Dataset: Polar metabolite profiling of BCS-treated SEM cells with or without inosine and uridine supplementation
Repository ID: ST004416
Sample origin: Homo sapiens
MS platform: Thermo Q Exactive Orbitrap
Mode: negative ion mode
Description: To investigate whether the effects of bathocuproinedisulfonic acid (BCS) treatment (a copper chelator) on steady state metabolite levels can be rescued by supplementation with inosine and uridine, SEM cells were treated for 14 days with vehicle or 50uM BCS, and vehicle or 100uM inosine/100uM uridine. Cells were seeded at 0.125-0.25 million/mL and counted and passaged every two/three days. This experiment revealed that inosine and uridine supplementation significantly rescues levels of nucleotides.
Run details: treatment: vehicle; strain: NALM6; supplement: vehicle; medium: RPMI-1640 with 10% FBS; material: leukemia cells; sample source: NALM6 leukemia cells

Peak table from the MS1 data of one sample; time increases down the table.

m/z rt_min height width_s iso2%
187.062 2.52 3.1e5 17 -
171.013 2.52 2.8e5 12 -
199.008 2.52 2.0e5 14 -
215.093 2.52 1.6e5 23 -
241.036 2.52 1.4e5 7 -
153.032 2.52 9.7e4 8 -
381.981 2.54 1.7e6 14 -
101.061 2.54 3.2e5 18 -
211.098 2.54 3.2e5 20 -
227.129 2.54 2.7e5 24 -
241.120 2.54 2.1e5 18 -
197.083 2.54 1.9e5 13 -
810.532 2.54 1.8e5 10 -
294.179 2.54 1.7e5 26 -
182.988 2.56 4.7e5 15 -
243.124 2.56 1.2e5 10 -
120.010 2.56 1.2e5 8 -
229.145 2.58 3.3e5 17 -
191.021 2.58 2.3e5 37 -
615.027 2.58 1.5e5 6 -
111.021 2.58 1.4e5 7 -
787.537 2.58 1.2e5 8 -
121.001 2.60 1.4e6 14 -
135.031 2.60 1.0e6 12 -
147.031 2.60 4.6e5 55 -
154.964 2.60 4.3e5 5 -
413.942 2.60 3.6e5 24 -
768.555 2.60 2.6e5 31 -
382.985 2.60 2.4e5 18 -
115.005 2.60 2.0e5 43 -
135.972 2.60 1.9e5 22 -
170.003 2.62 5.2e5 16 -
153.993 2.62 2.9e5 13 -
805.988 2.62 2.8e5 15 -
172.000 2.62 2.5e5 12 -
106.996 2.62 2.2e5 6 -
151.041 2.62 1.7e5 12 -
288.016 2.62 1.6e5 10 -
775.552 2.62 1.4e5 17 -
98.967 2.62 1.1e5 13 -
186.115 2.64 1.1e6 20 -
379.204 2.64 4.1e5 8 -
227.017 2.64 2.3e5 21 -
93.035 2.64 2.3e5 12 -
421.037 2.64 1.8e5 8 -
689.156 2.64 1.8e5 14 -
399.943 2.64 1.7e5 15 -
181.017 2.64 1.5e5 18 -
156.014 2.64 1.3e5 17 -
364.989 2.66 1.7e6 15 -
94.226 2.66 4.9e5 6 -
422.763 2.66 4.4e5 12 -
378.807 2.66 4.2e5 8 -
350.015 2.66 3.4e5 18 -
71.890 2.66 3.1e5 24 -
96.970 2.66 2.9e5 45 -
746.515 2.66 2.8e5 30 -
122.008 2.66 2.8e5 35 -
127.078 2.66 1.7e5 15 -
749.536 2.66 1.7e5 18 -
158.128 2.66 1.6e5 20 -
244.046 2.66 1.6e5 15 -
156.997 2.66 1.3e5 10 -
225.929 2.66 1.2e5 13 -
150.003 2.68 4.5e5 38 -
423.222 2.68 2.9e5 16 -
397.963 2.68 2.2e5 10 -
106.996 2.68 2.0e5 5 -
191.059 2.68 2.0e5 12 -
94.336 2.68 2.0e5 9 -
736.177 2.68 1.7e5 9 -
284.260 2.68 1.6e5 24 -
178.052 2.68 1.6e5 23 -
700.532 2.68 1.6e5 12 -
397.948 2.70 8.5e5 21 -
734.009 2.70 5.5e5 15 -
108.004 2.70 2.9e5 17 -
378.815 2.70 2.7e5 14 -
310.003 2.70 2.5e5 13 -
348.038 2.70 2.4e5 17 -
289.024 2.70 2.1e5 16 -
154.998 2.70 2.0e5 8 -
253.217 2.70 2.0e5 16 -
462.900 2.70 1.7e5 20 -
363.978 2.70 1.7e5 18 -
229.036 2.70 1.6e5 5 -
115.041 2.72 4.6e5 21 -
149.002 2.72 2.6e5 8 -
682.015 2.72 1.7e5 18 -
200.003 2.72 1.7e5 12 -
139.024 2.72 1.7e5 38 -
157.052 2.72 1.5e5 23 -
184.992 2.72 1.1e5 16 -
236.106 2.72 8.5e4 9 -
153.993 2.74 5.3e5 10 -
134.049 2.74 5.3e5 15 -
547.962 2.74 3.9e5 8 -
161.991 2.74 3.2e5 37 -
113.026 2.74 2.2e5 20 -
368.966 2.74 1.9e5 8 -
153.989 2.74 1.6e5 23 -
222.982 2.75 1.7e6 36 -
91.022 2.75 5.4e5 10 -
446.971 2.75 5.3e5 26 -
109.042 2.75 4.9e5 5 -
181.993 2.75 4.3e5 15 -
735.012 2.75 2.6e5 13 -
106.996 2.75 1.8e5 5 -
313.165 2.75 1.7e5 7 -
807.600 2.75 1.4e5 9 -
152.972 2.77 5.5e5 9 -
327.180 2.77 1.9e5 18 -
354.052 2.77 1.5e5 9 -
122.004 2.77 1.2e5 9 -
366.970 2.79 1.6e6 16 -
179.996 2.79 9.0e5 38 -
149.999 2.79 6.6e5 30 -
194.012 2.79 2.5e5 32 -
322.981 2.79 2.5e5 18 -
158.083 2.79 1.7e5 7 -
142.052 2.79 1.4e5 9 -
138.003 2.79 1.0e5 9 -
180.989 2.81 5.5e5 38 -
76.970 2.81 4.8e5 51 -
86.025 2.81 1.1e5 14 -
123.010 2.83 9.0e5 6 -
353.049 2.83 7.2e5 13 -
165.021 2.83 2.2e5 30 -
85.029 2.83 2.1e5 12 -
74.025 2.83 1.6e5 13 -
96.009 2.83 1.5e5 10 -
83.014 2.85 1.3e6 9 -
109.042 2.85 5.7e5 12 -
147.021 2.85 5.6e5 31 -
83.025 2.85 5.3e5 13 -
176.040 2.85 4.6e5 15 -
117.057 2.85 2.3e5 8 -
71.890 2.85 1.8e5 5 -
150.991 2.87 3.5e5 36 -
94.996 2.87 2.9e5 8 -
127.005 2.87 2.4e5 16 -
442.932 2.87 2.4e5 13 -
108.004 2.87 2.3e5 6 -
120.011 2.87 2.2e5 8 -
87.009 2.87 2.1e5 13 -
144.032 2.87 1.5e5 12 -
289.102 2.87 1.4e5 9 -
126.021 2.87 1.4e5 37 -
106.996 2.89 3.6e5 14 -
96.977 2.89 1.9e5 16 -
152.973 2.91 8.4e5 14 -
427.170 2.91 4.2e5 12 -
183.013 2.91 2.6e5 26 -
350.012 2.91 2.2e5 9 -
426.701 2.93 3.8e5 10 -
216.934 2.93 3.2e5 6 -
854.887 2.95 1.2e6 18 -
170.011 2.95 7.8e5 16 -
175.026 2.95 6.7e5 71 -
151.965 2.95 5.6e5 22 -
340.953 2.97 1.3e6 16 -
364.990 2.97 8.9e5 9 -
94.996 2.97 6.3e5 6 -
108.977 2.97 2.8e5 8 -
140.973 2.97 2.5e5 7 -
430.927 3.00 1.6e6 15 -
274.985 3.00 1.2e6 15 -
819.975 3.00 8.9e5 9 -
152.984 3.00 7.7e5 9 -
190.971 3.00 7.1e5 9 -
291.949 3.00 4.5e5 9 -
144.960 3.00 4.3e5 8 -
153.989 3.02 8.2e5 11 -
141.956 3.02 5.3e5 11 -
106.737 3.02 5.2e5 12 -
302.966 3.02 4.2e5 10 -
128.965 3.04 1.5e6 28 -
261.958 3.04 1.0e6 18 -
108.004 3.06 5.5e5 7 -
137.037 3.06 5.2e5 10 -
721.159 3.08 9.8e5 16 -
383.950 3.08 7.5e5 10 -
106.997 3.10 1.7e6 10 -
138.992 3.10 1.2e6 7 -
395.022 3.10 7.7e5 6 -
87.996 3.10 6.0e5 8 -
126.987 3.10 5.1e5 7 -
230.947 3.12 1.5e6 16 -
200.957 3.12 1.0e6 13 -
156.002 3.12 7.3e5 8 -
394.761 3.14 1.7e6 9 -
395.007 3.14 1.7e6 15 -
109.985 3.14 1.2e6 14 -
233.977 3.14 1.2e6 7 -
153.008 3.14 1.1e6 11 -
707.144 3.14 1.0e6 10 -
395.995 3.16 1.6e6 10 -
185.961 3.16 1.1e6 21 -
319.970 3.18 1.8e6 21 -
307.004 3.18 1.7e6 6 -
262.983 3.18 1.6e6 7 -
114.970 3.18 1.5e6 36 -
411.963 3.21 9.3e5 11 -
202.014 3.21 8.8e5 8 -
176.985 3.23 1.7e6 8 -
78.906 3.23 7.1e5 14 -
217.983 3.25 1.3e6 9 -
334.017 3.25 1.2e6 8 -
201.997 3.25 8.4e5 16 -
218.991 3.27 1.3e6 13 -
205.983 3.27 1.3e6 11 -
198.987 3.31 1.4e6 9 -
199.992 3.31 1.4e6 15 -
76.748 3.33 7.9e5 13 -
170.993 3.37 1.5e6 14 -
305.978 3.37 1.3e6 13 -
89.024 3.37 9.9e5 6 -
108.004 3.39 1.2e6 18 -
160.024 3.39 7.6e5 7 -
215.988 3.41 1.7e6 20 -
242.176 3.43 1.4e6 8 -
154.995 3.44 1.8e6 31 -
167.989 3.46 1.7e6 7 -
135.031 3.46 1.4e6 22 -
147.016 3.46 1.2e6 16 -
138.943 3.46 1.1e6 13 -
139.031 3.48 1.4e6 17 -
88.108 3.48 1.0e6 8 -
178.988 3.50 1.2e6 10 -
205.983 3.54 1.7e6 9 -
157.012 3.54 1.6e6 8 -
213.982 3.54 1.6e6 10 -
202.014 3.54 1.3e6 9 -
201.997 3.56 1.6e6 18 -
198.015 3.56 1.4e6 18 -
215.988 3.58 1.6e6 8 -
262.977 3.60 1.6e6 8 -
140.052 3.60 1.4e6 8 -
305.978 3.62 1.6e6 16 -
108.004 3.73 1.7e6 25 -
138.943 3.81 1.7e6 13 -
229.999 3.85 1.6e6 13 -
108.004 3.90 1.6e6 22 -
176.019 3.90 1.4e6 11 -
310.977 3.90 1.2e6 8 -
307.128 4.00 1.3e6 9 -
226.019 4.08 1.6e6 8 -
177.003 4.08 1.4e6 14 -
205.983 4.11 1.7e6 12 -
84.975 4.11 1.3e6 7 -
305.978 4.17 1.7e6 20 -
257.939 4.25 1.8e6 23 -
201.997 4.25 1.4e6 24 -
78.906 4.35 1.6e6 87 -
262.977 4.36 1.6e6 14 -
88.218 4.42 1.7e6 45 -
151.995 4.42 1.3e6 15 -
129.021 4.46 1.5e6 14 -
126.969 4.46 1.5e6 13 -
147.016 4.46 1.4e6 23 -
197.738 4.48 1.6e6 35 -
98.994 4.48 1.2e6 6 -
88.218 4.58 1.5e6 7 -
76.748 4.59 1.4e6 75 -
246.985 4.65 1.3e6 14 -
139.024 4.67 1.6e6 21 -
109.985 4.67 1.4e6 14 -
202.014 4.69 1.7e6 14 -
219.983 4.69 1.6e6 10 -
156.003 4.71 1.6e6 8 -
201.007 4.71 1.3e6 10 -
198.015 4.73 1.7e6 10 -
148.995 4.73 1.5e6 17 -
139.030 4.73 1.2e6 12 -
126.987 4.75 1.3e6 13 -
205.983 4.77 1.3e6 7 -
410.959 4.79 1.4e6 14 -
226.019 4.82 1.1e6 14 -
325.185 4.88 1.4e6 28 -
492.932 4.90 1.7e6 12 -
428.932 4.90 1.6e6 15 -
813.925 4.90 1.3e6 10 -
395.022 4.90 1.2e6 9 -
228.009 4.90 1.1e6 28 -
305.978 4.90 8.8e5 8 -
201.997 4.90 6.7e5 8 -
126.969 4.96 1.4e6 21 -
189.980 4.96 9.6e5 12 -
272.002 4.96 9.4e5 27 -
311.169 4.98 1.3e6 22 -
94.981 4.98 1.2e6 14 -
123.010 5.00 5.9e5 16 -
394.915 5.02 1.8e6 8 -
152.986 5.04 1.7e6 25 -
101.025 5.04 1.4e6 22 -
277.990 5.04 7.2e5 14 -
721.159 5.05 1.1e6 37 -
188.985 5.07 1.0e6 16 -
257.937 5.07 7.9e5 14 -
201.997 5.07 5.6e5 12 -
155.977 5.09 8.8e5 9 -
199.992 5.09 8.7e5 10 -
395.022 5.11 1.6e6 5 -
707.143 5.11 9.2e5 52 -
154.059 5.11 8.5e5 15 -
178.993 5.13 9.8e5 25 -
241.974 5.13 7.5e5 17 -
80.980 5.13 5.5e5 12 -
258.008 5.15 1.7e6 9 -
154.998 5.15 1.1e6 36 -
426.953 5.15 8.7e5 47 -
283.264 5.15 7.4e5 12 -
259.970 5.17 1.5e6 14 -
625.951 5.17 1.3e6 22 -
262.983 5.17 1.2e6 17 -
138.982 5.17 9.7e5 18 -
260.969 5.17 8.7e5 12 -
246.985 5.17 6.4e5 10 -
156.002 5.17 6.0e5 34 -
395.757 5.17 5.6e5 13 -
262.977 5.17 5.5e5 8 -
76.748 5.17 4.1e5 14 -
595.981 5.19 1.1e6 50 -
206.991 5.19 7.0e5 8 -
379.978 5.19 6.9e5 14 -
242.176 5.19 5.3e5 10 -
94.996 5.25 1.4e6 9 -
198.986 5.25 5.1e5 8 -
294.993 5.27 9.5e5 29 -
153.947 5.27 3.7e5 8 -
88.108 5.30 8.3e5 27 -
121.001 5.30 6.8e5 25 -
189.980 5.30 6.4e5 12 -
137.106 5.30 6.1e5 32 -
416.947 5.32 1.7e6 88 -
141.020 5.32 7.9e5 8 -
151.995 5.32 5.7e5 20 -
395.989 5.34 1.1e6 27 -
108.004 5.34 7.6e5 14 -
258.092 5.36 1.7e6 15 -
283.264 5.36 5.4e5 14 -
155.990 5.36 4.3e5 9 -
152.986 5.40 1.4e6 13 -
126.969 5.40 7.1e5 12 -
138.969 5.40 5.3e5 12 -
188.985 5.40 5.2e5 6 -
246.985 5.40 3.8e5 12 -
394.764 5.42 1.5e6 7 -
593.982 5.42 1.2e6 48 -
94.996 5.42 1.0e6 16 -
159.031 5.42 6.1e5 34 -
364.991 5.42 4.8e5 8 -
257.874 5.44 1.6e6 13 -
197.738 5.44 3.4e5 20 -
395.941 5.48 1.1e6 45 -
199.992 5.48 4.5e5 7 -
218.991 5.48 4.2e5 8 -
76.748 5.48 3.0e5 23 -
377.053 5.50 1.6e6 20 -
588.990 5.50 5.7e5 21 -
275.058 5.50 5.2e5 13 -
235.978 5.50 4.4e5 13 -
106.997 5.52 1.2e6 12 -
395.167 5.54 1.6e6 12 -
277.990 5.54 1.0e6 12 -
395.989 5.54 9.5e5 9 -
94.981 5.54 6.0e5 17 -
200.998 5.54 5.2e5 131 -
154.982 5.54 4.5e5 27 -
306.967 5.56 1.0e6 28 -
198.986 5.56 4.0e5 8 -
395.015 5.57 1.6e6 19 -
625.951 5.57 1.0e6 37 -
394.884 5.57 7.3e5 10 -
258.008 5.57 5.6e5 12 -
153.990 5.59 6.0e5 33 -
395.030 5.59 4.7e5 22 -
306.971 5.61 1.0e6 13 -
208.986 5.61 6.8e5 21 -
117.021 5.61 5.0e5 14 -
260.969 5.61 4.2e5 5 -
722.161 5.61 3.5e5 10 -
73.029 5.61 3.2e5 14 -
71.014 5.63 1.3e6 22 -
822.913 5.63 6.3e5 20 -
192.024 5.63 5.5e5 38 -
112.014 5.65 4.0e5 30 -
394.763 5.67 1.5e6 10 -
152.986 5.67 1.2e6 40 -
263.041 5.67 9.4e5 20 -
281.051 5.67 9.3e5 15 -
226.997 5.67 8.8e5 24 -
257.955 5.67 4.7e5 7 -
169.989 5.67 4.1e5 17 -
94.996 5.67 4.0e5 13 -
151.994 5.67 2.9e5 17 -
394.907 5.69 1.2e6 19 -
115.005 5.69 6.2e5 32 -
427.054 5.69 4.8e5 10 -
348.029 5.69 4.4e5 9 -
